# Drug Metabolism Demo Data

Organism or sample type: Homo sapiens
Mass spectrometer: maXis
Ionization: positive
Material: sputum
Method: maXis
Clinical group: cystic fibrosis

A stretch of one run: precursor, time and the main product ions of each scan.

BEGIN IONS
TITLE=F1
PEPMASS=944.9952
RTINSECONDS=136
132.985 52
197.075 59
402.179 35
499.251 51
516.223 37
570.575 49
629.906 32
666.617 38
693.950 38
760.875 44
767.854 38
830.576 34
835.280 32
944.998 100
END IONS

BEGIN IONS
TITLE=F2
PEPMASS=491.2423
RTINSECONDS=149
84.043 39
110.072 31
115.089 34
197.097 35
203.072 41
214.129 33
226.120 38
240.116 52
297.162 100
380.162 48
439.244 42
468.271 49
479.237 29
479.289 32
END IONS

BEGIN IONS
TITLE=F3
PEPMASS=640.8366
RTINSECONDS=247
120.084 17
129.105 15
136.073 16
143.127 12
166.085 14
235.107 28
244.098 13
263.137 100
264.143 21
323.171 18
343.155 14
375.203 11
585.297 25
586.306 14
END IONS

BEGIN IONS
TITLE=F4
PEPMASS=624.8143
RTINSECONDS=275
144.812 12
159.097 11
167.046 13
171.119 13
188.999 12
233.097 13
247.112 38
248.134 11
304.232 11
358.186 11
494.705 12
556.340 11
622.030 100
623.030 28
END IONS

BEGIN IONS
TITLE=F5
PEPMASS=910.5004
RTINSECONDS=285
169.134 55
173.198 20
229.156 100
373.148 39
425.280 52
458.236 59
459.244 29
480.193 24
482.140 18
486.234 95
487.234 36
583.285 28
654.353 30
682.358 48
END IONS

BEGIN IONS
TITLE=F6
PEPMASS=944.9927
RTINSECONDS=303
58.954 63
101.076 66
152.006 66
155.077 58
159.088 56
204.102 66
341.959 55
430.013 55
568.810 57
588.767 64
709.860 84
786.926 69
925.555 63
945.005 100
END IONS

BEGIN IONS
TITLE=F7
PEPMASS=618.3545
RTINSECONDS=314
124.082 71
126.083 68
165.102 70
213.151 95
217.081 71
223.083 76
234.118 100
326.246 64
365.150 78
382.739 69
440.981 78
446.726 67
488.271 71
568.631 70
END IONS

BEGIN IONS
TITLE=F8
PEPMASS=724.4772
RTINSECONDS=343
129.101 11
159.099 12
194.888 11
201.128 20
211.145 13
258.815 12
275.144 12
437.194 100
438.192 22
446.244 12
454.224 17
535.266 12
540.945 13
590.930 12
END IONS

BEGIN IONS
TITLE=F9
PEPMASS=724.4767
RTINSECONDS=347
95.962 4
187.105 4
214.160 4
215.135 6
231.803 4
244.123 5
286.183 5
292.170 6
326.777 5
332.164 4
388.206 4
437.192 100
438.198 40
439.198 13
END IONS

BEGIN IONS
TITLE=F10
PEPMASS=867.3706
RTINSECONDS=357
136.077 5
224.248 5
242.152 5
296.101 5
358.141 5
401.092 5
437.190 22
438.197 5
453.166 100
453.235 5
453.919 5
454.173 27
454.300 5
455.167 16
END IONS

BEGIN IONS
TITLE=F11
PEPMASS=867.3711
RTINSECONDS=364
136.074 1
324.843 1
330.391 1
359.783 1
420.217 1
437.193 5
451.238 1
453.166 100
453.231 3
454.120 2
454.171 21
455.167 13
456.165 4
791.388 1
END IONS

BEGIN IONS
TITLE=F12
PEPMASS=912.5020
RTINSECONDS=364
243.135 20
261.140 20
311.258 31
437.192 100
438.202 33
452.226 13
495.151 82
496.157 30
496.270 32
497.159 33
498.142 26
499.170 23
518.298 15
687.409 17
END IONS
